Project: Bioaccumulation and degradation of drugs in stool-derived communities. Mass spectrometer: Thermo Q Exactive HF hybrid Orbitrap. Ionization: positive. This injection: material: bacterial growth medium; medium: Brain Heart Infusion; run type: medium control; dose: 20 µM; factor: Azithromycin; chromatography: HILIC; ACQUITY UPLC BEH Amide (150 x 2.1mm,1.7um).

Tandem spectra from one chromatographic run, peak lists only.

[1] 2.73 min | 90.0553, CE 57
54.0091,24|90.0555,100

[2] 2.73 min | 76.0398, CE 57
64.3044,4|76.0398,100

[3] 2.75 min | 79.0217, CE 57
61.0112,23|62.0191,7|62.9905,4|
63.9983,100|79.0217,93

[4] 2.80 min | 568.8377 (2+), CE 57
84.0449,16|84.0812,25|86.0969,12|
101.0712,5|115.0868,13|129.1024,12|
133.0608,6|198.1239,7|213.0872,10|
226.1187,24|230.1136,100|339.2021,6|
581.3315,5|680.3984,11|808.4899,7|
879.5671,5|907.5610,44|908.5656,9

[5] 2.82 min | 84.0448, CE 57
56.0501,60|84.0449,100

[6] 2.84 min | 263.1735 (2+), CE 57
56.0501,3|69.0705,7|70.0657,100|
84.0812,24|86.0968,86|87.1003,3|
98.0604,5|126.0552,3|129.1025,8|
130.0865,8|147.1127,11|157.1336,66|
171.1131,5|185.1287,13|226.1555,4|
244.1657,28|341.2184,56|342.2206,4

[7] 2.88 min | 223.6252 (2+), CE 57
56.0501,55|61.0112,49|70.0657,100|
74.0605,19|84.0812,63|99.0554,6|
104.0532,55|129.1024,26|130.0689,9|
130.0863,12|141.1025,8|147.1131,19|
169.0972,5|175.0900,14|199.6235,22|
226.1544,5|244.1659,26|315.2025,19

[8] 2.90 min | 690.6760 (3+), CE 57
226.1189,20|235.1192,31|269.1066,35|
323.1711,32|331.1615,26|397.1648,21|
428.2138,100|429.2164,22|682.3509,24|
682.8500,20|747.8699,62|748.3712,49|
748.8723,24|821.4053,83|821.9061,89|
822.4039,46|870.4363,19|969.4704,20

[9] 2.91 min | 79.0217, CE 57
61.0112,24|62.0191,7|62.9905,3|
63.9983,100|79.0217,95

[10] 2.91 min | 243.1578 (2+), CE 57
56.0500,6|69.0704,16|70.0656,74|
83.0608,13|84.0448,15|84.0812,30|
86.0968,100|129.1023,8|130.0866,7|
131.1179,8|147.1129,10|180.1129,4|
181.0972,6|208.1107,3|243.1584,4|
354.2137,8|355.1974,16|372.2239,3

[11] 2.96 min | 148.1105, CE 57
56.0500,5|57.0535,4|68.0581,3|
84.0813,29|85.0845,100|131.0900,23

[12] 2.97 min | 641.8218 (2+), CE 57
93.0451,14|95.0608,10|110.0716,100|
148.0872,8|155.0930,8|166.0613,11|
217.1187,35|235.1191,18|269.1068,35|
314.1711,94|397.1660,16|485.2398,12|
533.7662,15|641.8218,78|759.3366,10|
886.4788,9|969.4735,57|970.4726,12

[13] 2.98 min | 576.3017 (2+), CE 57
83.0608,20|84.0448,21|93.0452,14|
101.0712,8|110.0716,100|155.0928,14|
217.1187,22|235.1190,15|249.0982,7|
266.1249,16|314.1710,72|419.7197,12|
468.2469,10|576.3014,62|628.2939,7|
838.4321,44|839.4351,7|886.4799,6

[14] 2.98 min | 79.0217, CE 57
61.0112,23|62.0190,7|62.9905,4|
63.9983,100|79.0217,92

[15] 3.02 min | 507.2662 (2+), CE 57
81.0452,2|83.0608,13|84.0449,3|
84.0812,34|93.0451,8|110.0716,59|
120.0813,2|129.1024,12|130.0865,4|
147.1129,4|226.1539,2|244.1656,12|
266.1609,5|498.2606,3|507.2657,100|
748.3707,6|770.3670,5|876.4670,4

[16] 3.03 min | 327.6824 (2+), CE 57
56.0501,14|70.0656,8|83.0609,16|
84.0450,7|84.0812,100|86.0969,11|
93.0451,10|110.0716,68|129.1025,11|
227.1145,6|260.6472,4|274.6447,5|
283.1583,4|318.6751,4|319.1691,22|
327.6821,31|397.2198,4|526.2603,6

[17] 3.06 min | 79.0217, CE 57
61.0113,23|62.0191,7|62.9905,4|
63.9983,100|79.0217,94

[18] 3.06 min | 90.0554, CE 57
52.5068,25|70.3459,27|72.0814,100|
73.4442,25|90.0554,53

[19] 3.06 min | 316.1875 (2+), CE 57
56.0501,9|70.0657,33|81.0452,3|
82.0532,3|83.0608,22|84.0812,23|
86.0968,4|93.0451,15|95.0607,3|
110.0716,100|129.1024,13|156.0769,25|
183.1493,3|235.1187,4|316.1884,21|
339.2390,3|458.2876,4|494.3093,8

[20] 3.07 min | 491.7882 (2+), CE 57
69.0704,2|70.0657,9|82.0655,2|
83.0606,6|84.0448,3|84.0812,20|
85.0526,3|86.0968,10|93.0451,4|
95.0607,3|100.0760,30|110.0715,18|
129.1025,3|176.1179,4|197.1286,4|
425.7602,11|483.2762,5|491.7881,100

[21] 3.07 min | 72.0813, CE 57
53.0392,6|55.0548,100|56.0501,11|
57.0579,43|72.0813,72

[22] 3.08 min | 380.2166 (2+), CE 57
56.0501,14|70.0657,42|81.0451,4|
83.0608,25|84.0448,11|84.0812,56|
86.0968,6|93.0452,17|110.0716,100|
129.1026,18|130.0506,5|147.0768,8|
156.0768,7|231.1245,8|311.6881,8|
371.7079,5|380.2163,37|622.3669,8

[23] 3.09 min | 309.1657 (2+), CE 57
56.0500,8|67.0548,6|70.0657,17|
72.0809,4|81.0340,6|82.0654,8|
84.0446,4|84.0812,100|86.0964,5|
110.0596,4|128.0710,20|129.1027,7|
130.0864,13|147.1123,4|225.1233,18|
273.1444,21|291.1548,19|309.1647,52

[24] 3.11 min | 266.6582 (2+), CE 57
56.0501,13|67.0548,3|70.0657,7|
83.0608,4|84.0448,16|84.0812,100|
85.0650,2|85.0845,3|110.0713,4|
129.1024,13|130.0862,4|147.1130,4|
240.1349,2|258.1445,21|266.6576,13|
386.2036,4|387.1867,4|404.2169,3

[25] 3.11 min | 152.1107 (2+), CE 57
56.0501,10|60.0563,15|67.0549,8|
70.0657,77|84.0813,100|87.9942,4|
95.0493,4|101.0258,4|106.0045,7|
106.0494,5|112.0874,7|116.0708,7|
129.0208,7|130.0867,6|133.0381,4|
175.1190,24|201.5441,4|226.2575,4

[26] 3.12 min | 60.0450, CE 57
58.8256,1|60.0450,100|60.0814,6

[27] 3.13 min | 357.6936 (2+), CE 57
56.0500,9|70.0656,100|83.0607,13|
84.0812,19|93.0451,7|95.0606,5|
110.0715,71|116.0709,25|129.1027,5|
156.0763,6|207.1235,5|211.1181,17|
228.1443,8|286.1631,22|300.1614,14|
309.1661,8|357.6907,21|599.3174,9

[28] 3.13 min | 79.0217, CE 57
61.0112,23|62.0190,7|62.9904,4|
63.9983,100|79.0217,90

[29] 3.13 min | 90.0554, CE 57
72.0812,100|90.0551,83

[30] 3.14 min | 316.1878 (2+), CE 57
56.0501,10|70.0656,33|81.0451,4|
83.0608,21|84.0812,41|86.0970,3|
93.0451,14|95.0606,3|110.0716,100|
129.1026,14|156.0770,27|235.1192,6|
247.6578,3|307.1811,3|316.1870,25|
339.2405,4|458.2913,3|494.3087,8

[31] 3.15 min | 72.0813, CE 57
53.0391,5|55.0548,100|56.0501,12|
57.0579,44|72.0813,82

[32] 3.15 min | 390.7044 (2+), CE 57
70.0657,100|81.0451,5|83.0610,16|
84.0813,12|93.0451,12|95.0605,7|
110.0716,83|112.0869,9|156.0770,26|
166.0610,4|207.1247,8|235.1190,17|
249.1451,6|253.1292,19|264.6429,5|
294.1674,4|390.7041,70|528.2765,21

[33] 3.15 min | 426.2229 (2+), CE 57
70.0657,60|81.0450,4|83.0608,17|
84.0811,6|93.0450,12|95.0608,6|
110.0716,84|129.1028,4|156.0769,22|
211.1189,12|228.1440,5|235.1201,20|
253.1293,20|357.6941,4|426.2220,100|
430.7251,3|599.3145,18|600.3189,4

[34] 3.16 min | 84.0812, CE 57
55.0547,3|56.0501,33|67.0547,4|
69.0578,2|84.0812,100

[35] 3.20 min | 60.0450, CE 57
50.2312,1|60.0450,100

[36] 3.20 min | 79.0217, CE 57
61.0113,24|62.0191,7|62.9905,4|
63.9983,100|79.0217,95

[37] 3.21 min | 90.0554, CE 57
59.5089,15|70.4687,17|72.0814,100|
82.1511,19|90.0555,89

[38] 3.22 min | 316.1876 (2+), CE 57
58.5764,4|70.0657,27|75.8542,4|
79.8038,5|83.0609,16|84.0811,32|
84.2185,5|93.0453,16|110.0717,100|
123.3772,5|129.1029,12|156.0766,23|
179.4281,5|193.8474,6|316.1880,17|
354.7872,6|458.2918,6|494.3094,9

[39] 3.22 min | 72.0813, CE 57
53.0392,5|55.0548,100|56.0501,11|
57.0579,43|72.0813,85

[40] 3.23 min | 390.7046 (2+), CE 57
70.0657,100|83.0603,14|84.0810,17|
93.0452,13|95.0606,12|98.6079,9|
110.0715,88|113.9503,9|117.5281,11|
156.0769,33|235.1195,15|253.1301,13|
390.7045,45|528.2761,25|535.3862,12|
650.0818,10

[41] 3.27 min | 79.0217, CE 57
61.0112,23|62.0191,7|62.9905,4|
63.9983,100|79.0217,93

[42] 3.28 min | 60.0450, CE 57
60.0450,100|60.0813,7

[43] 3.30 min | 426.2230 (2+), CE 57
66.5818,8|70.0657,61|82.2660,9|
83.0609,13|83.4338,10|109.6958,9|
110.0715,100|114.4774,8|129.0535,8|
156.0771,26|211.1202,13|225.3579,9|
235.1189,18|253.1305,21|426.2227,97|
576.8226,10|599.3162,22

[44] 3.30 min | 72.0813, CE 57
53.0392,7|55.0548,100|56.0501,9|
57.0579,43|72.0813,87

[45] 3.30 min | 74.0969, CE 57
50.5466,1|56.0501,19|57.0341,7|
57.0704,4|68.7570,2|74.0969,100

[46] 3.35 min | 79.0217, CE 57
61.0112,23|62.0191,7|62.9905,4|
63.9983,100|79.0217,97

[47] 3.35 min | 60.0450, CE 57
50.6789,1|60.0450,100

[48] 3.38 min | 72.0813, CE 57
53.0392,5|55.0548,100|56.0501,11|
57.0579,46|72.0813,82

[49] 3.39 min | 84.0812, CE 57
55.0547,3|56.0501,39|67.0550,4|
84.0812,100

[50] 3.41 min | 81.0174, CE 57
63.0069,27|64.0148,8|64.9864,3|
65.9941,100|81.0175,100

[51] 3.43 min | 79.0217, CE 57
61.0112,23|62.0190,7|62.9905,4|
63.9983,100|79.0217,94

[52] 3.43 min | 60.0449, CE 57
52.5815,1|52.9020,1|60.0450,100

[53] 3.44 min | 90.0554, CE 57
57.2849,16|72.0812,100|84.8606,15|
90.0555,40

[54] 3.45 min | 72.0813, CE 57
53.0392,5|55.0548,100|56.0501,10|
57.0579,44|72.0813,83

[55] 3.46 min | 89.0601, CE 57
68.5759,32|69.0886,37|72.0448,100|
74.5304,40|85.2955,33

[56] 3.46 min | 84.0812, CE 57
56.0501,40|57.0703,3|67.0548,4|
69.0578,2|84.0813,100

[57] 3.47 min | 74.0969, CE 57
52.4715,1|56.0501,20|56.2722,1|
57.0341,6|57.0704,3|65.4111,1|
74.0970,100

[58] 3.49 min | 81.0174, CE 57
63.0070,23|64.0149,6|64.9862,3|
65.9941,100|81.0175,91

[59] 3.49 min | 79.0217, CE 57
61.0112,23|62.0190,7|62.9905,4|
63.9983,100|79.0217,96

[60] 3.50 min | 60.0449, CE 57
57.0439,1|57.8012,1|60.0450,100
